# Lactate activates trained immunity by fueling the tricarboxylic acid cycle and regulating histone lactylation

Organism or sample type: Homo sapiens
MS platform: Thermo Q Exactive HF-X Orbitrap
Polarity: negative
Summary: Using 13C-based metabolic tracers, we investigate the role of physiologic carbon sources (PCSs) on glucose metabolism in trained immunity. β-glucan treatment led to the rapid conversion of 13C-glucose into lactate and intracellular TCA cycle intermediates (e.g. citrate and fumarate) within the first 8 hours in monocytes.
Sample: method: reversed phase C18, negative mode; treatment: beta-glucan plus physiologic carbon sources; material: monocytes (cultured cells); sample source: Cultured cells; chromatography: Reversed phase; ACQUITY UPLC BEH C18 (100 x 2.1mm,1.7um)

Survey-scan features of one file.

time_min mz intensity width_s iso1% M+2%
6.71 105.019 1.7e4 132 - -
6.72 122.025 7.8e4 6 - -
6.72 145.051 2.0e4 7 - -
6.74 369.228 2.3e4 4 18 -
6.76 122.025 7.6e4 3 - -
6.76 253.144 1.0e4 4 - -
6.77 161.046 4.9e4 5 - -
6.77 151.026 2.4e4 7 - -
6.78 75.009 8.3e4 158 - -
6.79 208.921 1.7e4 86 - -
6.79 122.025 7.1e4 3 - -
6.79 96.960 4.7e4 11 - -
6.81 166.051 1.4e4 10 - -
6.81 102.957 1.4e5 3 - -
6.81 129.976 1.1e5 14 - -
6.81 145.051 2.1e4 5 - -
6.81 167.056 1.4e4 8 - -
6.82 326.903 1.8e4 135 - -
6.83 190.955 4.4e4 95 - -
6.84 174.956 1.7e5 37 - -
6.84 277.144 1.6e4 3 - -
6.84 181.087 1.5e4 4 - -
6.85 350.923 1.3e4 122 - -
6.86 122.025 7.4e4 4 - -
6.86 226.966 1.9e4 111 - -
6.86 97.012 1.1e4 177 - -
6.87 102.957 1.2e5 4 - -
6.88 110.976 6.8e4 50 - -
6.90 151.061 9.7e3 45 - -
6.90 88.040 4.8e4 16 - -
6.91 145.051 2.4e4 8 - -
6.92 138.988 4.6e4 143 - -
6.93 122.025 7.6e4 3 - -
6.93 146.939 5.4e4 40 - -
6.94 119.947 6.0e4 12 - -
6.95 102.957 1.3e5 3 - -
6.95 140.986 1.0e4 5 - -
6.96 146.966 1.6e5 85 - -
6.96 122.025 7.5e4 4 - -
6.96 286.937 4.2e4 84 - -
6.96 354.925 2.3e4 64 - -
6.96 135.031 1.5e4 39 - -
6.96 321.077 1.4e4 6 24 -
6.97 173.018 1.3e4 3 - -
6.98 310.931 1.6e4 143 - -
6.99 325.202 1.4e4 4 - -
7.00 254.926 1.6e4 109 - -
7.00 102.957 1.4e5 8 - -
7.00 158.979 5.4e4 204 - -
7.01 129.976 1.2e5 10 - -
7.01 121.944 2.3e4 97 - -
7.01 369.228 1.7e4 6 - -
7.01 422.912 9.8e3 41 - -
7.02 223.028 2.7e4 4 - -
7.03 421.187 2.8e4 4 20 -
7.04 122.025 7.9e4 9 - -
7.04 145.051 2.4e4 5 - -
7.04 165.092 1.1e4 3 - -
7.04 129.976 1.1e5 3 - -
7.04 134.047 5.2e4 60 - -
7.04 239.067 3.5e4 3 11 -
7.05 164.836 4.1e4 34 - -
7.05 255.121 1.6e4 3 - -
7.06 197.118 1.3e4 4 - -
7.07 244.101 1.1e5 3 10 5
7.07 166.051 1.2e4 6 - -
7.07 172.958 7.4e4 70 - -
7.07 383.244 1.7e4 3 - -
7.09 329.233 1.5e5 4 18 -
7.09 393.228 2.2e4 4 21 -
7.10 179.071 1.5e4 3 - -
7.10 140.986 1.2e4 2 - -
7.10 397.221 1.0e4 5 - -
7.10 165.019 1.3e4 181 - -
7.11 129.976 1.1e5 6 - -
7.11 333.022 3.2e4 39 - -
7.12 215.165 1.3e4 6 - -
7.13 327.218 1.2e4 5 - -
7.13 333.207 1.0e4 3 - -
7.14 172.958 8.2e4 3 - -
7.14 394.891 1.6e4 92 - -
7.14 211.134 2.1e4 4 - -
7.15 84.991 3.2e4 125 - -
7.16 336.206 1.4e4 4 - -
7.16 346.235 1.2e4 4 - -
7.17 145.051 2.6e4 7 - -
7.18 218.950 7.8e4 105 - -
7.18 122.025 7.6e4 13 - -
7.18 363.225 1.3e4 3 - -
7.18 324.914 1.2e4 75 - -
7.18 344.896 1.0e4 43 - -
7.19 225.150 1.1e4 3 - -
7.20 223.028 3.8e4 3 - -
7.21 145.051 2.2e4 2 - -
7.21 76.970 1.4e4 39 - -
7.21 256.192 1.2e4 3 - -
7.21 329.233 1.7e5 6 18 -
7.21 397.221 1.2e4 7 - -
7.21 140.986 1.0e4 21 - -
7.22 146.966 1.4e5 2 - -
7.23 172.958 8.7e4 6 - -
7.23 206.155 1.1e4 4 - -
7.24 187.134 1.0e5 4 11 -
7.24 124.040 5.0e4 8 - -
7.24 145.051 2.6e4 2 - -
7.24 99.009 1.2e4 301 - -
7.26 146.966 1.6e5 3 - -
7.26 276.908 1.3e4 62 - -
7.27 326.930 2.5e4 61 - -
7.27 145.051 2.4e4 3 - -
7.28 258.942 3.7e4 75 - -
7.28 278.924 1.0e4 44 - -
7.28 391.212 6.9e4 3 22 -
7.28 94.925 2.2e4 85 - -
7.28 381.184 1.5e4 4 - -
7.29 353.233 3.8e4 4 20 -
7.29 383.244 3.0e4 4 21 -
7.30 185.118 1.5e4 5 - -
7.31 213.056 1.0e4 3 - -
7.31 200.989 9.5e3 13 - -
7.32 172.958 9.9e4 14 - -
7.32 104.954 5.5e4 45 - -
7.32 161.046 4.8e4 35 - -
7.32 288.953 2.8e4 44 - -
7.32 333.207 1.1e4 3 - -
7.32 129.976 1.2e5 2 - -
7.32 257.176 3.3e4 4 15 -
7.32 394.917 1.2e4 46 - -
7.33 146.966 1.6e5 7 - -
7.33 254.917 1.7e4 44 - -
7.34 102.957 1.5e5 19 - -
7.34 92.928 2.9e4 114 - -
7.34 356.940 1.1e4 40 - -
7.35 129.976 1.1e5 5 - -
7.35 119.947 7.3e4 26 - -
7.35 150.056 2.0e4 510 - -
7.35 101.981 1.1e4 83 - -
7.36 248.960 2.8e4 57 - -
7.37 344.154 1.5e4 3 - -
7.40 122.025 7.8e4 47 - -
7.40 323.223 1.3e4 3 - -
7.42 244.101 4.3e4 4 - -
7.42 117.019 3.0e4 212 - -
7.42 329.233 5.5e4 4 18 -
7.42 237.113 1.5e4 3 - -
7.42 529.075 9.9e3 5 - -
7.42 99.926 9.5e3 20 - -
7.43 356.171 1.8e5 4 23 -
7.43 73.295 1.6e5 4 - -
7.43 220.147 1.6e5 4 - -
7.43 609.342 1.2e5 3 46 8
7.43 75.009 8.1e4 5 - -
7.43 73.296 5.1e4 4 - -
7.43 73.546 3.0e4 4 - -
7.43 451.132 2.9e4 5 - -
7.43 118.041 1.8e4 429 - -
7.43 407.168 1.8e4 4 - -
7.43 71.014 1.5e4 8 - -
7.43 315.157 1.2e4 5 - -
7.43 291.795 1.2e4 4 - -
7.43 423.133 1.1e4 5 - -
7.43 421.045 1.1e4 4 - -
7.43 383.072 1.0e4 5 - -
7.43 73.547 9.9e3 4 - -
7.44 429.150 1.4e5 5 20 -
7.44 351.134 1.2e5 5 18 31
7.44 383.145 4.4e4 5 16 -
7.44 497.137 3.3e4 5 28 -
7.44 377.158 2.7e4 4 - -
7.44 309.171 2.7e4 6 - -
7.44 677.331 2.5e4 3 32 -
7.44 419.122 2.3e4 5 27 42
7.44 461.088 2.2e4 5 20 -
7.44 393.100 2.2e4 5 - -
7.44 192.116 2.0e4 4 - -
7.44 419.048 1.6e4 4 - -
7.44 155.108 1.3e4 4 - -
7.44 487.109 1.1e4 4 - -
7.44 337.183 1.1e4 4 - -
7.44 294.566 1.1e4 4 - -
7.44 745.318 1.0e4 2 - -
7.44 413.125 1.0e4 4 - -
7.45 491.121 1.6e4 5 - -
7.45 223.028 1.5e4 5 - -
7.45 565.126 1.5e4 5 20 -
7.46 353.233 2.1e4 4 25 -
7.46 519.119 1.5e4 5 - -
7.46 143.916 1.0e4 63 - -
7.46 193.087 7.5e4 4 - -
7.46 124.040 5.2e4 150 9 -
7.46 297.047 4.7e4 3 - -
7.46 241.144 1.4e4 7 - -
7.47 146.966 1.1e5 5 - -
7.48 134.047 5.0e4 23 - -
7.49 108.996 5.4e4 19 - -
7.49 129.019 1.6e4 39 - -
7.49 200.989 1.2e4 9 - -
7.49 239.129 2.2e5 3 13 -
7.49 146.966 1.3e5 3 - -
7.49 75.009 9.0e4 2 - -
7.49 195.139 5.8e4 3 14 -
7.49 279.160 1.4e4 4 - -
7.50 129.976 9.0e4 5 - -
7.50 120.977 1.1e4 14 - -
7.51 276.908 1.1e4 39 - -
7.53 145.051 3.1e4 7 - -
7.53 123.012 1.8e4 52 - -
7.53 174.956 1.3e5 83 - -
7.53 75.009 8.2e4 12 - -
7.53 426.145 6.6e4 4 18 -
7.53 416.116 3.6e4 3 18 30
7.53 258.942 3.2e4 53 - -
7.53 326.930 2.0e4 50 - -
7.53 354.925 1.8e4 44 - -
7.53 326.903 1.5e4 83 - -
7.53 351.218 1.3e4 13 - -
7.53 443.135 1.2e4 4 - -
7.55 102.957 1.3e5 10 - -
7.55 172.958 1.2e5 12 - -
7.55 146.966 1.1e5 3 - -
7.56 92.928 2.7e4 13 - -
7.57 286.937 3.1e4 50 - -
7.57 208.921 1.4e4 35 - -
7.58 94.981 3.6e4 89 - -
7.58 768.432 1.0e4 4 - -
7.58 140.986 1.0e4 17 - -
7.58 343.170 1.7e4 3 - -
7.60 223.134 1.5e4 4 - -
7.60 151.061 9.5e3 14 - -
7.61 309.171 1.3e5 4 15 -
7.61 295.183 1.1e4 4 - -
7.62 410.221 1.1e4 2 - -
7.63 420.250 5.6e4 3 26 -
7.63 374.245 4.1e4 3 25 -
7.63 437.240 1.6e4 3 - -
7.64 325.202 2.1e4 4 - -
7.64 258.117 9.9e3 3 - -
7.65 96.960 5.9e4 142 - -
7.65 211.134 1.0e4 4 - -
7.66 297.047 1.2e5 3 6 16
7.66 298.046 2.4e4 3 - -
7.66 349.202 1.6e4 5 - -
7.66 315.058 1.3e4 3 - -
7.66 351.034 1.1e4 3 - -
7.66 301.121 1.9e5 4 13 -
7.66 355.187 1.9e5 4 15 -
7.66 353.233 1.0e5 4 20 -
7.66 292.192 8.7e4 4 15 -
7.66 146.939 4.2e4 91 - -
7.66 84.551 2.8e4 4 - -
7.66 285.207 2.2e4 7 - -
7.66 295.183 1.5e4 4 - -
7.66 382.223 1.4e4 4 - -
7.66 406.184 1.4e4 4 - -
7.66 267.160 1.2e4 4 - -
7.67 119.035 4.1e4 36 - -
7.67 586.375 2.8e4 4 39 -
7.67 343.213 1.2e4 4 - -
7.68 223.028 1.4e5 2 - -
7.68 215.165 3.3e4 4 15 -
7.69 270.207 4.6e4 3 17 -
7.69 201.150 2.2e4 6 - -
7.69 393.228 1.5e4 5 25 -
7.69 293.169 1.1e4 6 - -
7.70 240.059 1.3e5 3 7 6
7.70 224.028 4.4e4 4 - -
7.70 257.176 2.3e4 4 - -
7.70 249.149 1.3e4 4 - -
7.72 281.137 1.3e4 3 - -
7.72 624.298 1.1e4 3 - -
7.73 213.150 2.4e5 3 11 -
7.73 375.217 1.0e4 23 - -
7.73 151.061 9.9e3 18 - -
7.75 329.233 1.5e4 4 - -
7.76 157.123 4.1e4 4 10 -
7.76 355.249 1.3e4 8 - -
7.77 130.087 6.5e4 331 - -
7.77 321.077 1.2e4 6 - -
7.79 377.233 1.2e5 5 23 -
7.79 416.229 1.2e4 4 - -
7.80 353.233 2.1e5 4 23 2
7.80 297.047 2.4e4 3 - -
7.81 237.149 1.7e4 3 - -
7.84 271.191 2.9e4 3 - -
7.84 132.868 1.4e4 182 - -
7.84 200.012 9.1e4 3 9 29
7.84 161.046 5.9e4 153 7 -
7.85 75.009 8.0e4 14 - -
7.85 277.144 3.1e4 4 17 -
7.85 199.134 2.5e4 4 - -
7.85 331.249 1.3e4 3 - -
7.85 295.183 9.6e3 8 - -
7.86 425.103 5.6e4 4 33 -
7.87 102.957 1.2e5 75 - -
7.87 146.966 9.4e4 10 - -
7.87 104.954 3.9e4 81 - -
7.87 145.051 3.4e4 21 - -
7.87 99.006 2.8e4 87 - -
7.89 283.191 9.7e3 5 - -
7.89 285.126 9.6e3 4 - -
7.91 287.223 2.7e4 3 - -
7.92 353.233 8.7e4 4 18 -
7.92 394.917 1.3e4 58 - -
7.92 456.253 1.2e4 8 - -
7.92 350.923 1.2e4 46 - -
7.92 355.249 1.1e4 4 - -
7.93 514.284 1.3e4 3 31 -
7.95 145.051 3.4e4 2 - -
7.95 235.083 1.2e4 4 - -
7.95 146.966 1.0e5 13 - -
7.95 129.976 8.3e4 44 - -
7.95 173.958 1.7e4 50 - -
7.96 105.019 1.8e4 65 - -
7.97 377.233 6.4e4 4 22 -
7.98 119.035 3.5e4 9 - -
7.98 305.176 2.7e4 3 24 -
7.98 349.241 1.4e4 18 - -
7.98 379.249 1.3e4 7 - -
7.98 310.931 1.3e4 83 - -
7.98 220.853 1.3e4 34 - -
7.99 301.121 2.4e4 4 - -
8.00 75.009 7.9e4 6 - -
8.00 207.051 2.3e4 323 - -
8.00 218.963 1.9e4 50 - -
8.01 154.948 6.0e4 53 - -
8.01 134.047 5.4e4 32 - -
8.01 277.144 1.3e4 3 - -
8.05 243.196 3.4e4 7 17 -
8.05 299.026 1.6e4 3 - -
8.05 140.986 1.1e4 8 - -
8.07 283.110 5.7e4 3 18 -
8.07 277.181 1.5e4 3 - -
8.07 309.207 5.5e4 6 - -
8.07 359.222 1.8e4 11 - -
8.08 447.134 1.4e4 3 - -
8.10 311.223 1.6e5 5 19 -
8.10 379.210 9.7e3 6 - -
8.10 424.237 9.5e3 39 - -
8.12 239.165 1.2e4 3 - -
8.12 145.051 3.3e4 11 - -
8.13 172.958 1.7e5 54 - -
8.13 179.108 1.8e4 3 - -
8.14 152.978 3.6e4 83 - -
8.14 254.917 2.2e4 87 - -
8.14 187.973 1.3e4 51 - -
8.14 379.249 1.1e4 6 - -
8.15 115.021 1.2e4 73 - -
8.16 249.149 4.6e4 3 18 -
8.16 366.922 1.0e4 41 - -
8.16 330.015 6.2e4 3 13 30
8.16 250.929 1.1e4 53 - -
8.16 322.904 9.8e3 70 - -
8.17 75.009 9.9e4 10 - -
8.17 146.966 9.7e4 19 - -
8.17 111.020 6.5e4 171 - -
8.17 134.047 5.6e4 87 6 -
8.17 126.031 4.9e4 295 - -
8.17 192.971 1.5e4 72 - -
8.17 353.233 1.3e4 8 - -
8.17 232.979 1.1e4 40 - -
8.19 194.082 1.2e5 3 10 -
8.19 241.181 2.3e4 4 - -
8.19 407.247 1.9e4 43 21 -
8.19 349.202 1.5e4 4 - -
8.19 259.191 9.5e3 3 - -
8.22 88.040 5.3e4 180 - -
8.22 145.051 3.7e4 5 - -
8.22 283.152 2.0e4 3 - -
8.22 337.118 1.4e4 3 - -
8.22 309.207 1.7e5 7 19 -
8.22 323.223 2.2e4 3 20 -
8.22 315.136 2.1e4 3 - -
8.22 244.137 1.2e4 3 - -
8.22 327.218 1.0e4 7 - -
8.23 186.974 1.1e5 60 - -
8.23 283.191 1.6e4 3 - -
8.24 119.035 3.5e4 10 - -
8.24 459.202 3.3e4 3 26 -
8.25 75.009 8.7e4 42 - -
8.25 195.139 1.3e4 3 - -
8.25 335.150 1.2e4 4 - -
8.26 153.003 3.2e4 61 - -
8.26 449.173 2.3e4 3 21 34
8.26 390.240 1.2e4 3 - -
8.26 285.207 4.8e4 3 15 -
8.26 379.278 1.8e4 5 - -
8.26 167.035 9.6e3 3 - -
8.27 174.002 1.3e4 62 - -
8.27 397.218 1.1e4 29 - -
8.28 267.114 2.4e4 4 - -
8.28 168.963 1.9e4 56 - -
8.28 307.152 1.8e4 3 - -
8.29 277.181 1.1e4 4 - -
8.29 344.154 9.3e3 3 - -
8.29 232.963 1.3e4 63 - -
8.30 265.181 1.2e4 4 - -
8.31 186.930 2.0e4 99 - -
8.31 277.144 1.8e4 3 - -
8.31 395.244 4.3e4 3 26 -
8.31 431.220 2.3e4 3 27 33
